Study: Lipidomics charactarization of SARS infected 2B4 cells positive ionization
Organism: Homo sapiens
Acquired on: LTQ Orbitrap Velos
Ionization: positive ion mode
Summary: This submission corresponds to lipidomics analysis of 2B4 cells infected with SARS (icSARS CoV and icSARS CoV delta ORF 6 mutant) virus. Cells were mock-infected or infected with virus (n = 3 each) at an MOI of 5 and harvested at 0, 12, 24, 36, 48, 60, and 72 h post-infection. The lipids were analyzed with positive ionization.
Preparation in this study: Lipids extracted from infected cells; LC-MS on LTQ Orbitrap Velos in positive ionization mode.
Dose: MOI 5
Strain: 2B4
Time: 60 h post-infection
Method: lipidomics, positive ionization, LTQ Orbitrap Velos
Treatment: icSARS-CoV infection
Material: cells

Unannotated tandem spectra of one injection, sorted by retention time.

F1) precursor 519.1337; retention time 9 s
BEGIN PEAKS
107.9660 (1000)
158.9624 (420)
491.0766 (321)
164.9189 (228)
382.3064 (163)
447.2658 (163)
336.6563 (160)
133.0850 (152)
221.9824 (151)
390.0401 (142)
END PEAKS

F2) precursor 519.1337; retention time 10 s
BEGIN PEAKS
500.5726 (1000)
501.9962 (880)
501.1962 (820)
503.0823 (771)
404.8478 (677)
507.3848 (495)
433.8672 (482)
383.0643 (454)
455.8864 (447)
477.8667 (384)
END PEAKS

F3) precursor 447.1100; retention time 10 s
BEGIN PEAKS
361.0231 (1000)
343.0126 (524)
261.0706 (499)
149.0433 (347)
158.9625 (302)
174.9366 (282)
360.0276 (132)
328.8789 (131)
91.0567 (130)
359.0219 (122)
END PEAKS

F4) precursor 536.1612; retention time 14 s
BEGIN PEAKS
299.0595 (1000)
281.0491 (675)
149.0437 (426)
415.0332 (364)
344.9735 (260)
359.0258 (155)
167.0542 (136)
221.0826 (110)
223.0620 (98)
341.0151 (67)
END PEAKS

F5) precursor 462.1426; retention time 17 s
BEGIN PEAKS
445.1064 (1000)
444.3323 (287)
452.8260 (73)
445.7288 (70)
443.5409 (70)
345.0737 (51)
427.2060 (46)
428.9456 (34)
364.3613 (34)
440.0552 (31)
END PEAKS

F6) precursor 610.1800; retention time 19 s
BEGIN PEAKS
355.0666 (1000)
285.0072 (369)
221.0823 (276)
299.0594 (203)
239.0927 (139)
281.0487 (134)
149.0435 (126)
400.9805 (85)
415.0331 (81)
418.9917 (65)
END PEAKS

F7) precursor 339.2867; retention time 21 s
BEGIN PEAKS
321.1922 (1000)
339.2838 (683)
322.2220 (576)
303.1985 (262)
304.2674 (211)
279.1483 (118)
295.1019 (93)
95.0784 (83)
121.1414 (74)
283.1823 (69)
END PEAKS

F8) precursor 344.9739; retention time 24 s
BEGIN PEAKS
327.1302 (1000)
326.2020 (132)
213.0601 (121)
328.1572 (107)
328.9904 (100)
299.1677 (84)
199.0622 (66)
244.8865 (58)
227.0603 (55)
185.0023 (54)
END PEAKS

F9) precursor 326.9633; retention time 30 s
BEGIN PEAKS
309.1471 (1000)
308.1820 (668)
251.0229 (607)
132.9808 (147)
310.1390 (111)
283.1052 (87)
177.0540 (87)
280.1684 (84)
281.1455 (74)
221.0531 (74)
END PEAKS

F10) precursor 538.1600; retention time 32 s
BEGIN PEAKS
521.1766 (1000)
520.3141 (860)
519.3673 (347)
505.1869 (284)
526.6537 (180)
528.6393 (172)
529.9233 (160)
529.2575 (147)
494.2480 (108)
502.3940 (97)
END PEAKS

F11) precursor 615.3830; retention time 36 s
BEGIN PEAKS
597.2488 (1000)
598.2145 (623)
606.3005 (431)
607.0373 (318)
571.1508 (178)
579.3076 (123)
572.2578 (120)
580.3406 (101)
555.3737 (78)
599.0820 (76)
END PEAKS

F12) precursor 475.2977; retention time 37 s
BEGIN PEAKS
419.2417 (1000)
457.2808 (708)
475.2959 (415)
416.2036 (285)
466.3804 (176)
458.2151 (175)
415.2378 (124)
363.1129 (114)
431.2283 (96)
463.6711 (90)
END PEAKS

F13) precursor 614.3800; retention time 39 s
BEGIN PEAKS
596.2708 (1000)
597.3276 (920)
606.0016 (620)
605.1403 (230)
601.8401 (193)
357.0171 (186)
570.1425 (141)
579.3359 (141)
358.0760 (121)
359.0192 (109)
END PEAKS

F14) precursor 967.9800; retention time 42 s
BEGIN PEAKS
949.5443 (1000)
952.8567 (844)
950.6658 (530)
940.7162 (529)
941.4289 (496)
899.4324 (433)
808.7476 (404)
908.1449 (393)
937.6388 (361)
959.1759 (309)
END PEAKS

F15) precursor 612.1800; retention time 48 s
BEGIN PEAKS
357.0639 (1000)
355.0669 (570)
356.0674 (336)
285.0072 (319)
221.0826 (256)
287.0034 (211)
149.0439 (199)
239.0928 (188)
286.0072 (176)
223.0788 (137)
END PEAKS

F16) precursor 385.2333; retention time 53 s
BEGIN PEAKS
367.1262 (1000)
368.1782 (297)
357.2799 (237)
247.2000 (163)
375.9796 (102)
241.1721 (91)
273.1073 (88)
325.1945 (84)
349.2368 (72)
285.2289 (70)
END PEAKS

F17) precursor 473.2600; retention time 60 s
BEGIN PEAKS
455.1778 (1000)
456.1586 (552)
429.2929 (335)
431.1020 (323)
413.1987 (256)
464.0591 (225)
417.2622 (221)
464.8835 (208)
437.1955 (190)
451.1252 (164)
END PEAKS

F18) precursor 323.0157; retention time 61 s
BEGIN PEAKS
323.0154 (1000)
304.0215 (117)
305.0247 (51)
295.0216 (42)
251.0315 (29)
98.9834 (13)
175.0016 (8)
305.1680 (6)
305.1305 (6)
END PEAKS

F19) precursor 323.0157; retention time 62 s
BEGIN PEAKS
305.1620 (1000)
306.1061 (335)
304.2995 (225)
279.2117 (152)
210.9700 (146)
286.9957 (118)
261.1180 (99)
267.0039 (93)
263.1380 (87)
269.0050 (77)
END PEAKS

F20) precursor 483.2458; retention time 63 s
BEGIN PEAKS
465.1921 (1000)
466.2167 (442)
415.2004 (398)
227.0733 (210)
474.1187 (189)
447.1315 (108)
199.0475 (100)
474.8781 (98)
439.2472 (81)
171.0247 (76)
END PEAKS

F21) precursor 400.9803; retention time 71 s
BEGIN PEAKS
383.2093 (1000)
329.2188 (802)
201.0303 (649)
311.0697 (275)
385.9845 (233)
299.1396 (192)
300.0996 (188)
382.1530 (172)
255.1201 (128)
392.0581 (113)
END PEAKS

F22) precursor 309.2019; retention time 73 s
BEGIN PEAKS
309.2011 (1000)
123.0233 (139)
221.1492 (53)
291.1902 (43)
291.1531 (36)
291.2311 (33)
109.1001 (32)
150.8808 (25)
295.8509 (24)
282.8947 (23)
END PEAKS

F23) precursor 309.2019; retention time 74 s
BEGIN PEAKS
291.2132 (1000)
253.1401 (134)
249.0820 (128)
193.1872 (119)
233.1687 (118)
111.1345 (115)
267.0504 (92)
117.1082 (91)
292.1135 (83)
247.0789 (67)
END PEAKS

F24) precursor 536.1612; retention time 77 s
BEGIN PEAKS
299.0593 (1000)
281.0489 (608)
149.0435 (435)
415.0327 (333)
344.9733 (261)
167.0540 (143)
359.0254 (137)
221.0825 (110)
520.9129 (104)
223.0618 (93)
END PEAKS

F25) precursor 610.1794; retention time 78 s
BEGIN PEAKS
285.0072 (1000)
355.0666 (804)
221.0826 (457)
299.0593 (359)
149.0436 (311)
281.0483 (220)
400.9812 (212)
239.0928 (201)
344.9725 (142)
418.9910 (137)
END PEAKS

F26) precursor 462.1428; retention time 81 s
BEGIN PEAKS
445.1160 (1000)
444.0500 (316)
453.3603 (119)
431.1288 (31)
END PEAKS

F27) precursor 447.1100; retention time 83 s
BEGIN PEAKS
431.0945 (1000)
429.1970 (235)
430.1755 (120)
438.4259 (92)
428.1744 (55)
342.9782 (44)
289.1808 (43)
416.2175 (32)
END PEAKS

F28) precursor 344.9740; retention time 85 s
BEGIN PEAKS
327.0694 (1000)
317.0899 (555)
226.2150 (459)
327.2311 (257)
233.0875 (183)
196.8228 (155)
212.8425 (138)
269.9357 (137)
135.1202 (121)
END PEAKS

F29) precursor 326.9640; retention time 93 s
BEGIN PEAKS
250.9424 (1000)
309.1896 (250)
174.9250 (95)
133.0712 (86)
308.2266 (66)
283.0900 (42)
177.0709 (35)
291.1806 (35)
267.1656 (30)
END PEAKS

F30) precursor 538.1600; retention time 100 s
BEGIN PEAKS
301.0560 (1000)
149.0435 (774)
299.0592 (771)
283.0461 (546)
521.9131 (494)
281.0494 (488)
522.9126 (419)
346.9705 (417)
300.0589 (357)
460.9466 (268)
END PEAKS

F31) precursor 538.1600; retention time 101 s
BEGIN PEAKS
521.1218 (1000)
505.0896 (335)
520.2336 (239)
283.0270 (100)
521.7787 (77)
281.0671 (69)
282.0305 (53)
519.3769 (51)
433.3382 (41)
353.2361 (41)
END PEAKS

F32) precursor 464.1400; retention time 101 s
BEGIN PEAKS
404.9350 (1000)
445.9966 (357)
364.2565 (197)
212.1186 (189)
384.0100 (183)
410.4836 (173)
END PEAKS

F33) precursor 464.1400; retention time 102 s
BEGIN PEAKS
446.0993 (1000)
447.1017 (709)
420.4503 (105)
429.2408 (89)
454.9279 (85)
455.6940 (77)
434.7256 (48)
458.6562 (47)
184.0743 (46)
404.2061 (43)
END PEAKS

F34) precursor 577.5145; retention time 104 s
BEGIN PEAKS
559.3085 (1000)
560.3789 (962)
568.9570 (698)
561.2324 (585)
265.2795 (235)
321.3389 (206)
565.8866 (198)
563.4934 (197)
239.2965 (178)
479.3661 (165)
END PEAKS

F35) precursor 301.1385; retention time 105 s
BEGIN PEAKS
283.1701 (1000)
284.1007 (367)
255.1417 (319)
240.2091 (271)
273.1561 (174)
227.1561 (135)
213.1555 (124)
241.2260 (119)
244.2548 (86)
282.2052 (82)
END PEAKS

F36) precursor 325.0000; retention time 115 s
BEGIN PEAKS
269.1281 (1000)
297.0084 (702)
165.0873 (635)
278.8132 (485)
313.0026 (409)
256.9608 (305)
151.0710 (293)
254.9590 (285)
309.9563 (283)
307.1466 (275)
END PEAKS

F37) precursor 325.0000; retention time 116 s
BEGIN PEAKS
307.1836 (1000)
269.0918 (267)
306.2683 (237)
308.2685 (200)
251.0827 (175)
281.1562 (164)
265.2198 (158)
279.2174 (117)
227.1231 (106)
210.9839 (87)
END PEAKS

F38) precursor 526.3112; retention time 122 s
BEGIN PEAKS
508.2892 (1000)
341.2668 (230)
509.3501 (189)
385.1945 (106)
517.8978 (88)
526.3183 (79)
517.0836 (78)
421.2228 (46)
510.3187 (33)
507.3528 (31)
END PEAKS

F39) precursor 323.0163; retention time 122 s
BEGIN PEAKS
323.0154 (1000)
304.0216 (105)
305.0247 (46)
295.0219 (34)
251.0317 (27)
98.9835 (15)
175.0002 (7)
163.1110 (5)
223.0383 (5)
END PEAKS

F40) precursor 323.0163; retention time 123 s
BEGIN PEAKS
305.2107 (1000)
306.0905 (281)
211.0370 (174)
304.1943 (124)
287.9198 (124)
263.0599 (120)
281.2556 (112)
212.9888 (105)
225.0685 (94)
287.2261 (92)
END PEAKS

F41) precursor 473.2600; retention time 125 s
BEGIN PEAKS
455.2101 (1000)
473.2637 (509)
456.2563 (379)
413.0912 (347)
431.0828 (280)
463.8485 (199)
417.2486 (172)
464.8795 (149)
429.2749 (142)
375.3126 (118)
END PEAKS

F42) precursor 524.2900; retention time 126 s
BEGIN PEAKS
506.2227 (1000)
339.2841 (530)
507.1214 (176)
437.2866 (65)
515.1661 (54)
480.3480 (49)
481.1656 (44)
419.2869 (42)
512.4536 (36)
END PEAKS

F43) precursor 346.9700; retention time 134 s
BEGIN PEAKS
108.0436 (1000)
329.0484 (283)
254.0420 (76)
239.0804 (56)
269.9760 (48)
311.0399 (39)
124.0378 (36)
END PEAKS

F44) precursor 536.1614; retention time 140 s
BEGIN PEAKS
299.0594 (1000)
281.0490 (622)
149.0436 (425)
415.0332 (354)
344.9734 (238)
359.0255 (132)
167.0540 (122)
520.9139 (97)
221.0823 (96)
341.0151 (84)
END PEAKS

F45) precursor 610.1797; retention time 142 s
BEGIN PEAKS
285.0073 (1000)
355.0668 (774)
221.0823 (470)
299.0592 (413)
149.0436 (348)
281.0488 (282)
239.0927 (265)
400.9808 (189)
344.9737 (131)
167.0538 (126)
END PEAKS

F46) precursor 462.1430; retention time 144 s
BEGIN PEAKS
445.1194 (1000)
444.1943 (397)
452.8922 (111)
418.2561 (74)
443.3380 (63)
427.1978 (58)
417.1948 (58)
453.9409 (49)
446.7975 (40)
END PEAKS

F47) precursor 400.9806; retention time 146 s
BEGIN PEAKS
329.1471 (1000)
201.0604 (809)
383.3072 (562)
311.1860 (206)
255.1140 (205)
300.1405 (199)
385.9789 (173)
384.1646 (160)
299.2859 (113)
357.2568 (102)
END PEAKS

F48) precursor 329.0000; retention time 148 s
BEGIN PEAKS
252.9546 (1000)
311.1626 (481)
250.9528 (462)
174.9476 (116)
176.9286 (49)
255.2284 (47)
310.2056 (36)
283.1937 (34)
185.1802 (32)
END PEAKS

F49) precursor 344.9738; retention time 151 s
BEGIN PEAKS
327.0701 (1000)
317.0898 (471)
226.2147 (276)
326.0713 (189)
326.9602 (162)
288.2848 (156)
327.2277 (154)
120.0471 (152)
120.9649 (148)
95.0853 (140)
END PEAKS

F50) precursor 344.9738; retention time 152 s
BEGIN PEAKS
327.1297 (1000)
328.9497 (182)
326.1679 (142)
328.1185 (75)
317.0120 (57)
315.0156 (44)
309.2810 (35)
233.1530 (33)
288.2517 (32)
END PEAKS

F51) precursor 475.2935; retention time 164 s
BEGIN PEAKS
419.2086 (1000)
416.2740 (153)
457.3288 (149)
458.2794 (75)
363.2124 (69)
459.1398 (51)
431.2185 (47)
466.0478 (33)
415.2224 (30)
END PEAKS

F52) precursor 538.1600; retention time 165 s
BEGIN PEAKS
502.0513 (1000)
301.0565 (709)
491.0832 (600)
299.0591 (599)
149.0436 (487)
283.0462 (437)
509.0938 (437)
417.0313 (413)
281.0490 (403)
520.0786 (333)
END PEAKS

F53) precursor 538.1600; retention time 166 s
BEGIN PEAKS
521.1313 (1000)
520.1104 (530)
505.0969 (271)
283.0746 (86)
519.1550 (68)
281.0042 (68)
282.0423 (41)
529.4082 (40)
502.0789 (35)
END PEAKS

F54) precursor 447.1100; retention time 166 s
BEGIN PEAKS
429.0389 (1000)
401.0435 (596)
361.0234 (462)
385.0529 (394)
428.0566 (306)
412.0395 (287)
373.0501 (282)
343.0116 (204)
149.0441 (158)
108.0428 (115)
END PEAKS

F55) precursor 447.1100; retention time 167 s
BEGIN PEAKS
431.0627 (1000)
429.1250 (719)
430.1394 (139)
428.2943 (69)
403.2647 (46)
289.0568 (43)
401.1313 (38)
343.1408 (33)
END PEAKS

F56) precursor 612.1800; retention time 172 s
BEGIN PEAKS
357.0644 (1000)
355.0670 (626)
182.0823 (560)
356.0683 (538)
285.0067 (305)
149.0437 (262)
221.0830 (244)
287.0042 (239)
595.1086 (171)
299.0600 (163)
END PEAKS

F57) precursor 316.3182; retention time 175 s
BEGIN PEAKS
316.3158 (1000)
298.0821 (699)
299.0980 (558)
272.1650 (159)
270.2485 (86)
281.1238 (69)
288.0653 (61)
274.0504 (52)
299.9724 (50)
295.6998 (46)
END PEAKS

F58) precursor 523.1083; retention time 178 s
BEGIN PEAKS
505.1638 (1000)
506.2520 (253)
504.4323 (186)
513.9172 (93)
184.1165 (74)
479.2540 (68)
463.1601 (44)
507.5008 (42)
514.8336 (38)
478.4476 (31)
END PEAKS

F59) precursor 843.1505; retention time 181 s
BEGIN PEAKS
412.0418 (1000)
411.0578 (730)
808.1121 (306)
END PEAKS

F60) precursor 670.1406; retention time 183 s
BEGIN PEAKS
412.0416 (1000)
238.0475 (332)
635.1081 (215)
654.8984 (194)
232.8121 (60)
487.7827 (57)
337.0205 (55)
616.7981 (53)
193.1512 (51)
641.3079 (49)
END PEAKS
